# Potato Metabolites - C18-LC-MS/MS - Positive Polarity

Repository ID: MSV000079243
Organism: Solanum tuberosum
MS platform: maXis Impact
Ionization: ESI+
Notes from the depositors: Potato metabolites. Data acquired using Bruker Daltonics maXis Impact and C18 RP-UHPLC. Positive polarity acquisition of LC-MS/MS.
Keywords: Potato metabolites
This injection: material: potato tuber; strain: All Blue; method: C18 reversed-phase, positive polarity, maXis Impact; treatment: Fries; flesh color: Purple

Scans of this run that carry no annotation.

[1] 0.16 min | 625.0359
289.942:2 331.953:3 351.958:3 393.970:4 413.975:3 415.973:2 455.986:5 475.995:6 477.989:9 540.004:16 541.007:7 558.014:7 559.022:2 622.028:100 623.031:44

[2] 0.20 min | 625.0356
289.945:3 331.953:3 351.956:2 393.969:6 413.976:4 415.971:5 455.986:5 475.993:6 477.987:9 478.989:2 540.005:19 541.011:5 558.017:6 622.029:100 623.032:44

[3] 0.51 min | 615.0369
143.005:25 177.032:79 179.046:24 181.064:26 186.992:39 205.004:23 209.006:26 230.985:24 231.042:100 235.019:45 248.992:66 257.082:27 274.090:24 288.063:24 355.070:86 423.009:35 484.117:24 613.146:26

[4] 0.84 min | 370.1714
162.093:81 175.012:53 184.098:47 190.088:60 193.097:53 203.082:46 222.085:46 229.096:61 231.127:75 232.104:100 233.095:62 249.134:46 273.126:49 274.123:89 276.094:96 310.150:54 311.158:61 368.196:54

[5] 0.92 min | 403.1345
109.025:23 127.038:46 151.045:21 153.078:24 167.076:20 169.058:100 177.062:18 193.062:21 195.075:20 213.084:37 215.107:20 241.085:21 259.092:91 277.108:32 383.173:24 400.166:22 401.171:44 401.207:21

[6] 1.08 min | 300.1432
98.058:15 121.064:100 122.065:17 136.073:18 150.090:13 163.088:25 166.085:32 177.103:15 180.067:13 192.103:13 196.094:16 208.057:17 223.105:13 254.107:13 271.147:13 272.143:14 282.137:26 298.143:12

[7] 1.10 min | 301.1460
107.071:19 121.065:100 135.088:22 139.037:17 149.071:20 150.086:24 163.088:35 166.086:52 177.104:34 180.067:19 193.096:22 196.099:26 205.096:40 208.063:19 223.109:48 271.137:20 282.133:22 283.131:20

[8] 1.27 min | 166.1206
80.060:11 84.018:10 84.081:16 91.054:100 103.052:16 107.055:11 109.035:10 119.048:61 120.052:20 120.076:15 122.064:9 124.081:9 126.048:12 135.057:11 136.051:35 138.059:9 146.076:10 151.074:30

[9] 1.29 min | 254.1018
121.073:22 122.060:66 139.086:18 145.074:34 146.060:22 146.079:20 159.092:36 160.096:24 164.069:20 171.091:31 174.078:33 175.086:33 189.101:34 207.112:100 217.097:19 217.134:51 235.144:46 254.103:82

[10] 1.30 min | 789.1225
119.050:5 151.075:82 152.077:6 163.035:3 168.100:26 169.104:2 302.072:2 358.102:3 478.008:2 527.151:2 540.003:8 621.501:2 621.927:2 622.029:100 622.880:2 623.029:16 624.054:4 626.598:2

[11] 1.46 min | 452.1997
86.064:10 108.052:12 120.082:28 136.071:11 152.060:22 188.071:10 190.095:17 204.064:26 216.067:20 226.106:100 226.166:11 233.091:16 245.121:12 269.111:32 270.104:17 272.125:11 287.126:40 290.117:14

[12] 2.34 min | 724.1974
104.066:10 127.033:33 128.026:9 129.023:12 167.034:59 168.038:10 178.050:9 186.105:9 205.083:9 293.062:14 441.089:8 622.023:16 623.138:8 637.129:8 680.212:100 681.212:39 682.209:17 682.261:8

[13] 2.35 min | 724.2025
104.072:12 127.032:59 128.031:15 129.057:11 143.023:12 145.039:10 167.034:100 168.041:13 185.099:13 186.102:16 289.069:17 416.166:12 518.157:18 621.130:11 622.027:43 680.212:97 681.213:35 682.208:32

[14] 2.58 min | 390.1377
117.030:11 135.039:15 145.022:15 149.025:13 156.088:11 163.038:100 174.098:14 198.111:11 206.050:10 215.099:11 230.132:12 264.083:12 303.142:10 306.136:14 324.996:10 362.185:11 373.157:13 388.181:15

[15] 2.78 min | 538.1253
101.068:15 107.990:17 155.085:17 177.030:17 179.044:17 185.051:21 231.044:44 233.053:21 235.021:42 265.033:16 288.057:18 289.028:61 299.065:17 306.056:100 317.023:20 334.057:48 335.057:20 409.091:25

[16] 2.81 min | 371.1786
83.027:6 84.043:5 86.060:6 97.063:6 136.038:5 136.988:6 144.069:5 168.113:5 196.028:6 227.142:11 229.142:6 231.157:6 258.134:5 259.146:7 285.150:8 341.201:8 355.179:5 371.180:100

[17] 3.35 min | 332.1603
84.051:6 98.062:6 108.043:6 144.071:6 171.092:6 174.091:5 185.118:5 191.076:6 194.084:5 197.102:7 214.104:5 225.103:5 243.108:11 251.122:5 261.123:23 262.134:5 272.133:8 332.160:100

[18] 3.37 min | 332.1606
96.019:5 132.958:5 133.084:6 144.076:9 158.080:5 172.100:5 178.047:5 223.156:5 227.120:5 228.110:7 229.124:5 243.111:8 259.098:5 260.115:5 261.121:43 262.134:6 272.136:7 332.159:100

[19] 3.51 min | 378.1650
111.039:21 152.119:19 174.086:18 175.130:18 177.067:18 210.089:17 216.062:26 216.086:22 219.112:18 245.085:16 260.114:18 276.101:16 277.101:20 298.098:16 344.153:18 363.169:17 376.190:18 378.164:100

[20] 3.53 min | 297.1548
94.064:37 107.086:24 108.045:34 121.077:30 132.077:24 134.096:100 135.094:32 144.082:26 149.105:61 150.106:23 159.095:20 161.113:21 162.093:33 178.085:21 205.095:20 206.081:36 208.157:20 295.166:42

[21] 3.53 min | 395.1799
95.053:10 111.045:50 134.095:11 181.094:16 207.113:28 208.112:16 248.102:10 258.129:10 267.135:60 268.139:16 285.144:100 286.150:18 307.135:12 334.135:12 335.142:12 379.189:11 393.166:16 395.182:83

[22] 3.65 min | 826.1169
146.061:4 188.070:41 189.074:5 205.096:20 206.101:2 622.030:100 623.030:15 624.031:3

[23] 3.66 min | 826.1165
146.059:3 188.071:47 189.073:6 205.096:21 206.097:3 540.004:3 622.029:100 623.030:17 624.035:2

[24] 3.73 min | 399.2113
111.043:13 118.064:11 144.078:12 146.060:33 179.081:10 188.071:100 189.073:9 192.063:15 200.076:12 202.081:11 205.095:16 219.116:9 238.097:9 268.141:9 272.119:9 274.112:16 381.176:10 397.194:9

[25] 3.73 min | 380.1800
128.042:14 130.056:18 149.073:11 162.092:16 188.073:12 192.111:12 195.110:12 208.098:31 235.067:13 253.120:13 267.101:12 268.135:11 333.154:12 344.161:14 360.156:16 362.174:30 378.170:21 380.178:100

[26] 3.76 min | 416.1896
137.076:23 138.054:22 142.051:25 146.062:28 179.049:22 188.067:39 233.065:42 253.156:39 254.152:24 257.107:22 327.159:22 338.122:23 367.204:23 398.142:25 398.230:26 399.157:43 414.191:37 416.189:100

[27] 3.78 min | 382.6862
84.081:26 127.039:46 138.054:23 146.056:27 160.092:24 175.085:24 186.071:30 195.117:34 205.101:29 221.127:21 225.098:24 257.144:21 303.133:23 306.137:23 329.164:21 365.171:22 380.180:27 381.167:100

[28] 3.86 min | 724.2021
127.032:41 143.036:13 167.034:61 186.107:22 229.103:11 234.113:14 291.076:12 349.140:16 399.191:13 518.155:13 519.169:12 622.031:13 662.195:15 680.213:100 681.218:39 682.202:18 708.240:14 722.259:15

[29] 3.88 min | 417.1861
120.082:8 146.095:8 148.111:100 149.115:11 163.039:11 164.042:9 175.122:11 176.107:32 214.118:8 228.139:8 238.121:9 256.134:11 273.162:8 298.155:9 315.135:13 315.180:22 363.153:8 381.164:11

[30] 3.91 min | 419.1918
146.098:10 148.112:100 149.113:23 175.122:10 176.106:34 192.100:11 226.123:14 249.124:11 256.130:20 273.163:9 285.145:15 298.153:11 315.135:13 315.180:33 345.148:12 381.168:9 417.163:9 419.186:16

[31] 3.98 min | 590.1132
129.100:7 163.039:7 290.108:7 302.027:9 340.051:7 343.072:7 344.042:10 350.030:39 351.034:13 359.267:7 378.024:7 382.054:41 383.055:7 383.063:7 410.049:100 411.054:29 412.055:7 427.168:7

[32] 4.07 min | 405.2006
105.055:10 112.111:13 123.043:25 129.136:12 138.058:13 216.105:10 221.130:10 222.115:50 225.139:10 264.128:10 266.165:10 267.130:13 269.148:100 270.152:22 272.106:10 293.186:35 388.168:10 403.195:17

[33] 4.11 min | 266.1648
84.081:4 105.034:3 112.112:16 113.115:2 123.045:100 124.047:9 129.138:5 137.059:5 165.055:10 222.113:37 223.116:5

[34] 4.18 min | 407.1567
141.065:15 220.065:11 232.114:13 260.104:100 261.110:22 262.108:18 269.153:15 271.166:16 278.113:21 292.168:12 301.125:11 352.162:12 370.177:16 387.184:13 388.180:16 389.187:20 392.152:12 405.210:43

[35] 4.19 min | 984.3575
117.037:5 125.060:10 142.086:41 160.097:87 161.098:8 162.104:5 177.055:100 178.057:14 195.066:8 286.130:5 304.140:6 321.095:11 322.152:28 323.155:6 339.107:22 340.107:9 501.160:6 984.367:28

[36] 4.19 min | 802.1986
162.021:30 167.034:83 168.037:16 179.051:82 233.060:39 272.073:12 307.082:9 308.092:88 309.089:16 317.062:11 331.083:100 331.148:12 332.086:20 448.194:30 449.203:9 493.133:18 639.188:17 640.178:15

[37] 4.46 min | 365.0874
95.048:7 111.037:7 125.029:7 127.050:6 153.096:7 157.048:11 165.019:35 166.028:9 167.034:100 168.040:8 178.085:7 189.136:7 260.092:6 273.039:6 287.058:7 288.061:24 289.063:7 315.046:7

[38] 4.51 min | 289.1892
120.080:17 155.072:15 168.081:19 170.097:100 180.081:26 182.083:39 193.077:32 195.092:16 206.084:38 207.090:36 208.099:46 209.108:90 216.103:28 221.108:30 233.110:22 251.117:29 269.128:94 270.132:42

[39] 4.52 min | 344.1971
108.048:14 122.097:15 134.099:20 138.053:26 160.037:14 165.100:17 166.048:18 180.110:28 194.048:18 207.145:16 210.098:16 224.125:23 250.109:28 251.103:20 264.122:18 274.112:14 327.150:13 344.198:100

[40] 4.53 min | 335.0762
95.046:19 119.047:26 123.042:84 137.058:22 139.040:39 147.041:24 163.091:23 165.050:29 167.034:100 169.066:22 211.119:19 222.114:59 233.044:20 240.053:19 249.118:20 274.147:18 293.188:19 333.185:19

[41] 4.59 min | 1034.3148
147.043:17 148.046:7 293.102:32 294.108:8 317.068:10 383.075:11 400.142:14 401.086:100 402.090:22 563.146:42 564.144:8 725.174:8 771.211:7 855.237:24 856.242:12 1017.288:25 1018.292:21 1019.281:10

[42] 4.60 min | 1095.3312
139.038:8 147.042:18 167.033:11 293.103:22 317.065:22 329.066:71 330.070:13 331.079:7 347.076:100 348.079:18 349.084:7 479.116:10 491.117:8 771.226:7 783.215:23 784.216:15 945.265:18 946.250:13

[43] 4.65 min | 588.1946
137.062:9 147.044:100 148.044:16 163.040:15 166.053:11 177.056:16 185.097:10 187.070:11 211.069:26 241.079:10 259.093:34 260.077:12 278.090:20 293.102:41 317.066:19 428.153:9 429.080:35 454.262:10

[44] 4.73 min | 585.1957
127.036:16 130.050:20 130.069:15 147.044:100 148.043:21 162.104:17 169.052:16 177.059:26 191.027:15 199.074:15 222.113:17 257.079:20 293.102:47 317.061:32 347.085:15 362.117:15 479.120:15 583.224:17

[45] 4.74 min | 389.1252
84.044:43 130.050:100 177.034:40 179.047:21 181.061:24 196.054:22 196.971:38 199.073:33 214.000:76 221.065:22 222.070:56 238.089:82 241.035:50 253.035:70 270.062:42 336.070:22 355.077:55 373.087:22

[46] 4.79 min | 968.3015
147.044:33 163.039:48 167.034:26 205.048:11 209.044:64 210.048:11 293.101:43 294.104:9 309.095:41 310.095:14 317.066:100 318.071:24 331.077:11 335.076:69 336.081:19 479.117:34 771.208:24 933.261:24

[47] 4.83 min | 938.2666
127.039:12 147.044:90 148.046:13 153.018:35 195.029:63 196.032:11 293.103:74 294.103:16 303.051:52 317.066:92 318.070:58 319.070:13 321.061:100 322.064:18 465.108:9 479.117:10 480.121:8 772.219:8

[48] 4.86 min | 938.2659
147.044:24 148.046:6 153.020:9 195.028:10 293.105:17 303.053:7 317.066:100 318.069:65 319.072:19 321.060:15 479.113:9 480.122:11 481.123:7 771.215:6 772.218:11 773.211:9 934.255:6 935.259:7

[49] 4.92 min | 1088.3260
136.067:16 147.044:86 293.099:51 317.063:100 318.073:34 442.139:15 454.113:36 472.128:22 474.160:15 479.121:39 616.167:37 617.177:16 634.188:21 771.219:18 795.245:27 796.248:52 933.269:31 1086.359:16

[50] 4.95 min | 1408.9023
317.066:100 318.069:20 319.070:4 479.118:31 480.122:9 771.211:37 772.214:16 773.220:5 933.266:44 934.267:27 935.270:10 936.277:3

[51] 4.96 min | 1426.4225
293.102:4 317.066:100 318.069:18 319.074:3 335.079:4 479.118:38 480.119:11 771.211:43 772.212:19 773.218:6 801.219:3 933.264:75 934.268:43 935.269:15 936.274:4 963.263:5 964.279:3 973.252:7

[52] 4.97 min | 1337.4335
175.075:12 282.866:12 317.066:100 318.072:38 325.117:12 381.194:14 479.118:31 480.113:18 481.110:18 678.068:12 692.251:15 771.211:58 772.218:25 933.252:100 934.268:40 935.273:18 935.347:12 1126.471:13

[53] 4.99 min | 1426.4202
317.065:100 318.070:23 319.069:3 335.075:5 479.118:38 480.119:13 771.211:35 772.215:20 773.223:5 801.217:5 802.222:4 933.263:67 934.272:34 935.273:15 936.302:4 963.278:12 964.279:6 973.257:4

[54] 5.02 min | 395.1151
109.033:15 119.047:25 122.068:15 139.040:33 147.044:100 150.031:17 153.054:26 167.035:83 195.020:17 207.073:21 209.046:63 210.052:20 215.091:15 220.996:15 233.049:29 256.089:24 316.124:14 346.126:17

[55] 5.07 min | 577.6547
120.082:16 129.101:100 147.075:36 183.147:26 185.164:36 187.108:31 207.110:16 215.100:35 257.158:15 276.171:24 284.122:22 313.149:15 326.172:24 341.147:18 358.173:16 456.275:15 570.323:71 571.324:24

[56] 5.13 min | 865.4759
129.100:57 130.051:20 147.045:48 147.075:40 185.159:38 244.121:25 246.142:31 276.179:26 293.097:27 317.077:68 358.170:21 456.303:22 570.330:33 636.888:21 637.345:20 729.931:23 863.227:20 865.477:100

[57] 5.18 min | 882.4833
95.065:2 147.043:3 148.049:3 166.118:2 177.049:4 201.127:2 270.105:2 274.132:2 293.111:2 295.109:2 312.123:3 531.139:1 736.414:2 744.702:2 864.628:2 879.435:2 880.246:2 882.485:100

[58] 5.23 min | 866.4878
147.043:2 147.076:1 148.055:1 193.049:1 213.157:1 293.100:1 293.177:1 317.063:1 331.190:1 368.121:1 381.150:1 493.781:1 622.270:1 648.056:1 725.238:1 793.121:1 864.446:1 866.486:100

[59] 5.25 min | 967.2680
111.043:4 139.038:4 141.056:4 147.043:81 148.047:11 167.034:55 168.038:7 169.049:4 177.059:4 185.044:52 186.048:4 213.091:5 231.102:5 275.092:8 293.101:100 294.105:18 317.064:10 323.114:4

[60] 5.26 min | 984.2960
111.044:4 141.053:5 147.043:77 148.047:8 167.032:41 169.047:3 185.044:36 187.071:3 213.089:7 215.072:4 231.103:6 257.079:6 275.091:9 293.102:100 294.105:18 295.110:4 351.075:5 455.150:5

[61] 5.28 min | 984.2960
147.043:79 148.050:14 149.054:8 165.057:8 167.032:31 185.045:29 213.083:8 215.068:11 275.090:40 276.093:10 293.103:100 294.103:19 317.058:10 331.076:13 347.076:11 479.116:8 493.129:9 947.279:9

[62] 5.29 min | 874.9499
129.101:48 130.050:40 147.076:71 165.068:22 185.166:37 207.110:22 246.145:72 276.096:43 317.064:25 326.171:45 359.175:21 374.198:35 510.203:25 570.318:38 752.387:37 780.467:32 787.914:21 874.947:100

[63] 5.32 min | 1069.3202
127.039:15 147.044:87 163.039:17 167.039:22 213.096:17 275.090:16 293.102:100 294.102:33 315.078:14 317.066:48 327.083:21 435.111:43 453.117:95 454.117:31 479.126:22 495.113:14 597.164:14 1030.034:14

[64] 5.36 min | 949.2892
111.042:11 147.043:80 148.047:15 207.064:10 257.081:9 293.102:100 294.105:15 315.050:10 317.063:15 331.081:66 332.084:10 333.060:15 357.060:16 441.081:8 459.094:42 477.104:11 493.126:8 785.225:10

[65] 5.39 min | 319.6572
105.036:4 112.112:6 119.050:3 123.043:100 124.047:10 133.137:3 137.057:8 165.054:22 166.056:3 221.127:7 222.111:40 223.118:7 236.126:10 237.129:3 265.159:4 292.195:4 293.186:8 310.214:3

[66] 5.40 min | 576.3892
120.084:12 130.098:12 147.043:19 148.056:9 149.049:11 160.092:11 169.110:10 171.073:10 187.150:11 193.146:9 220.091:10 265.129:40 283.140:24 284.145:12 416.166:10 558.383:10 574.373:9 576.386:100

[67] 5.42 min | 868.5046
110.067:3 125.074:3 145.051:3 147.046:3 159.091:4 183.150:3 199.109:3 213.159:3 227.098:4 317.065:3 473.185:3 664.263:3 701.830:3 702.338:3 855.920:3 865.462:3 866.484:100 868.501:90

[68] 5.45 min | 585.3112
127.046:14 129.101:17 133.097:22 138.063:12 141.132:13 147.114:13 163.145:16 165.161:25 189.113:12 189.162:84 207.175:100 208.177:24 222.112:17 243.192:22 345.212:13 483.763:13 558.021:14 570.334:14

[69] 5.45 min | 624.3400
331.954:3 393.970:4 413.976:2 415.969:2 455.985:5 475.991:5 477.987:5 540.004:15 541.007:2 558.016:6 622.028:100

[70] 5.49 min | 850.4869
86.098:1 147.042:1 175.109:1 183.139:1 317.067:1 332.143:1 396.332:1 850.486:100

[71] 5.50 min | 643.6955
84.079:21 129.101:86 130.050:25 147.075:42 157.133:63 183.146:26 185.126:100 201.122:32 228.137:19 229.116:30 239.148:17 276.164:31 298.208:38 316.148:20 326.168:34 363.198:18 570.321:20 641.363:17

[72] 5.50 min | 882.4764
97.105:4 110.066:4 111.041:4 137.058:4 163.054:5 181.132:4 212.105:4 294.201:4 325.121:4 415.318:5 429.300:6 557.340:4 563.216:4 865.445:7 878.451:7 879.449:5 880.447:8 882.474:100

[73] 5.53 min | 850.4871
110.074:9 129.102:7 136.071:6 141.065:6 145.056:6 147.042:7 159.091:7 168.035:6 177.056:8 183.160:6 221.098:9 249.101:6 315.192:6 323.116:7 787.354:9 789.940:6 800.925:8 850.487:100

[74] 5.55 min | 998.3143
147.042:86 148.045:13 163.060:8 177.052:9 213.092:7 231.101:12 275.090:9 279.228:11 289.067:7 293.101:100 294.103:24 297.240:8 315.050:7 325.106:13 333.057:24 425.081:7 455.157:7 929.873:7
